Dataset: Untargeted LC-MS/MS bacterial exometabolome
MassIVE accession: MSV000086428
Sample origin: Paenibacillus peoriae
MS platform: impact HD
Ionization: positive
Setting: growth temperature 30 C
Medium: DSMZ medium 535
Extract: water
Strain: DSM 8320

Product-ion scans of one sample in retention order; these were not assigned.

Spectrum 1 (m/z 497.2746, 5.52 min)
497.2738 100, 441.2132 27,
186.9683 13, 104.9494 6,
442.2071 5, 191.0537 5,
254.9753 5, 343.2141 5,
86.0500 5, 337.0855 4,
365.1620 4

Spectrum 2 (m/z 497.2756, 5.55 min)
497.2744 100, 441.2101 22,
104.9503 9, 186.9684 6,
442.2188 4, 160.9881 4,
365.1595 4, 337.0948 4,
269.0814 3

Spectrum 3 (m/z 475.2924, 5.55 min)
307.0946 100, 251.0257 89,
363.1612 76, 308.0969 26,
252.0290 18, 364.1629 14,
473.3414 10, 419.2294 6,
325.1099 6, 365.1709 6,
172.9485 5, 186.9653 4,
123.0020 4

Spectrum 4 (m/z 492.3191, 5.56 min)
363.1617 100, 307.0946 78,
251.0255 33, 419.2277 27,
364.1663 27, 308.0967 12,
252.0284 11, 104.9497 10,
420.2321 10, 365.1677 5,
475.2893 4, 381.1724 4,
186.9695 4, 128.9142 3

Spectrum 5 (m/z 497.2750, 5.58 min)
497.2751 100, 441.2115 23,
104.9497 7, 442.2158 6,
365.1607 5, 308.0966 3,
364.1635 3, 186.9692 3,
253.0321 2, 337.0916 2,
307.0980 1, 253.0872 1,
309.0940 1, 495.2339 1

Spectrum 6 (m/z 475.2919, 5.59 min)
307.0931 100, 363.1609 86,
251.0264 80, 364.1665 16,
308.0964 14, 252.0296 10,
419.2283 6, 473.3396 5,
147.0810 3, 309.1029 2,
365.1649 2, 269.0371 2,
174.9873 2, 228.9620 2

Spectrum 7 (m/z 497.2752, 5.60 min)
497.2747 100, 441.2108 24,
442.2146 9, 104.9496 5,
365.1651 4, 364.1650 3,
385.1387 2, 186.9663 2,
107.9248 1, 307.0959 1,
252.0311 1, 309.0987 1,
254.9610 1, 72.0295 1

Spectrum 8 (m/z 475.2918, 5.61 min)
307.0950 100, 363.1612 87,
251.0255 84, 364.1640 15,
308.0954 12, 252.0288 11,
473.3394 5, 419.2260 5,
147.0827 4, 381.1735 4,
325.1084 3, 420.2336 3,
309.1010 1, 269.0423 1

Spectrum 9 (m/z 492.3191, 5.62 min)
363.1611 100, 307.0934 65,
251.0255 32, 364.1637 25,
419.2284 22, 308.0950 10,
420.2277 7, 475.2903 7,
104.9500 4, 441.2094 4,
252.0289 3, 365.1661 3,
186.9653 2, 253.0285 2

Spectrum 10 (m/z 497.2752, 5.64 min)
497.2748 100, 441.2080 33,
442.2216 8, 104.9497 7,
186.9669 7, 365.1709 6,
364.1590 4, 191.0330 3,
337.0914 3, 308.0971 3

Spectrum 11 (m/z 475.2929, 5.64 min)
307.0943 100, 363.1607 85,
251.0263 65, 308.0981 24,
364.1625 20, 252.0267 12,
228.9636 4, 419.2298 4,
473.3322 3, 104.9491 3

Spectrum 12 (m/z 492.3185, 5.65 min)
363.1598 100, 307.0927 66,
251.0262 32, 364.1629 26,
419.2274 25, 308.0989 17,
104.9519 8, 365.1681 7,
186.9680 4, 252.0242 4,
420.2327 4, 309.1035 3,
441.2142 3, 421.2265 3

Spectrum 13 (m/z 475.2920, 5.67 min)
251.0262 100, 363.1607 95,
307.0937 86, 308.0959 26,
364.1608 21, 252.0303 14,
228.9614 8, 419.2151 8,
176.0334 6, 147.0835 6,
365.1717 5, 104.9459 5,
162.0276 5, 309.0993 5

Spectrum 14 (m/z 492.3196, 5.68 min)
363.1615 100, 307.0930 74,
251.0256 42, 364.1638 26,
419.2243 18, 308.0970 18,
104.9497 9, 475.2941 8,
420.2310 6, 186.9658 5,
365.1631 5, 162.0197 4,
476.2908 4, 325.1069 3

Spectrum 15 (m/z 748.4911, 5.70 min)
748.4907 100, 163.9765 16,
575.5068 11, 611.5062 9,
561.4886 9, 563.5016 9,
576.5056 9, 185.9608 7,
194.9762 6, 589.5242 6,
120.9253 6, 95.0400 5,
228.9630 5, 562.4908 5

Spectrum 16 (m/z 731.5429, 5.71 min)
589.5190 100, 590.5215 34,
591.5328 20, 575.5007 10,
194.9749 9, 265.2334 9,
163.9763 6, 251.2159 6,
728.5166 6, 561.4814 6,
587.4960 6, 95.0401 5,
97.0552 5, 563.4934 5

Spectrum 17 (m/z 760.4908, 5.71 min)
760.4925 100, 194.9759 41,
575.5048 31, 185.9617 17,
519.2565 12, 228.9600 12,
588.3101 8, 441.2305 7,
413.1992 7, 265.2318 7,
563.5031 7, 352.9612 6,
578.5271 6, 506.2602 5

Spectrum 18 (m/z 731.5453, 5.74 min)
589.5181 100, 590.5222 45,
591.5308 19, 194.9761 9,
563.4967 7, 325.2605 6,
163.9763 6, 265.2325 5,
592.5344 4, 565.5090 4,
575.5025 4, 587.4933 4,
95.0404 4, 121.0613 4

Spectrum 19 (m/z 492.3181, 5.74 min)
363.1599 100, 307.0944 69,
251.0256 33, 364.1649 25,
419.2243 24, 308.0962 12,
104.9489 6, 475.2965 6,
489.3580 4, 309.0999 4,
186.9642 4, 266.8719 4,
176.0394 4, 244.9400 3

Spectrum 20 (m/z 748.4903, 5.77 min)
748.4886 100, 575.5013 20,
611.4982 12, 589.5161 11,
561.4846 10, 163.9772 10,
563.5016 8, 576.5043 7,
185.9612 6, 167.9487 6,
120.9267 6, 745.4987 5,
709.4908 5, 311.2408 5

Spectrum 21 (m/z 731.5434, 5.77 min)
589.5186 100, 590.5220 46,
591.5297 26, 163.9756 9,
251.2165 6, 265.2356 6,
194.9777 5, 95.0409 5,
575.5002 5, 561.4799 5,
592.5334 5, 109.0590 5,
565.5069 5, 728.5193 5

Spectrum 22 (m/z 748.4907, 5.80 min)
748.4897 100, 611.5027 16,
575.5058 15, 163.9762 12,
561.4879 11, 589.5223 9,
194.9753 8, 563.5021 8,
709.4780 7, 427.2128 5,
577.5169 5, 167.9499 5,
413.1979 5, 185.9619 5

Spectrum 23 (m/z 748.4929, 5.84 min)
748.4908 100, 575.5057 24,
163.9767 21, 120.9270 12,
611.5005 12, 167.9495 10,
709.4839 10, 561.4850 9,
589.5219 9, 604.5404 7,
576.4957 6, 563.4989 5,
562.4954 5, 194.9774 5

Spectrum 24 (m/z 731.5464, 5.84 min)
589.5190 100, 590.5218 42,
591.5299 18, 265.2327 8,
95.0406 7, 251.2173 6,
325.2605 6, 194.9769 5,
592.5345 5, 135.0790 5,
294.2621 5, 163.9766 5,
587.4946 5, 565.5098 5

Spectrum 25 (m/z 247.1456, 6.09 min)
124.0481 100, 165.0837 13,
148.0514 12, 125.0549 11,
107.0170 8, 83.0102 7,
162.0160 6, 149.0497 5

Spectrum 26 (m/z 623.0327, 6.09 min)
623.0315 100, 540.0018 98,
477.9822 33, 558.0198 22,
393.9590 21, 475.9882 17,
455.9800 15, 228.9601 13,
415.9667 12, 541.0057 10,
413.9663 9, 457.9823 7,
291.9237 5, 476.9942 5

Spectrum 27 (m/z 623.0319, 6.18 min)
623.0315 100, 540.0032 89,
477.9888 32, 558.0165 32,
455.9807 18, 475.9920 18,
393.9621 13, 415.9681 12,
228.9592 10, 413.9619 10,
457.9745 9, 331.9382 9,
540.9975 8, 353.9471 6

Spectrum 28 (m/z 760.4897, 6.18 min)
760.4888 100, 194.9750 45,
575.4987 24, 198.9471 10,
327.2117 10, 758.5121 8,
478.2225 8, 757.4970 7,
167.9528 6, 576.5058 5,
617.5469 5, 577.5169 5,
413.1954 5, 563.5078 4

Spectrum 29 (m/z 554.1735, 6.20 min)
355.0596 100, 299.0444 94,
223.0406 93, 225.0198 57,
284.9925 49, 356.0607 34,
357.0566 29, 371.0901 22,
551.6313 22, 300.0466 21,
224.0407 21, 359.0152 12,
301.0453 11, 226.0193 10

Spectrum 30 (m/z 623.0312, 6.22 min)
623.0322 100, 540.0031 74,
477.9817 29, 558.0209 26,
455.9842 19, 475.9884 17,
415.9614 14, 393.9568 12,
541.0058 7, 351.9435 7,
331.9418 7, 413.9675 6,
329.9445 5, 333.9345 5
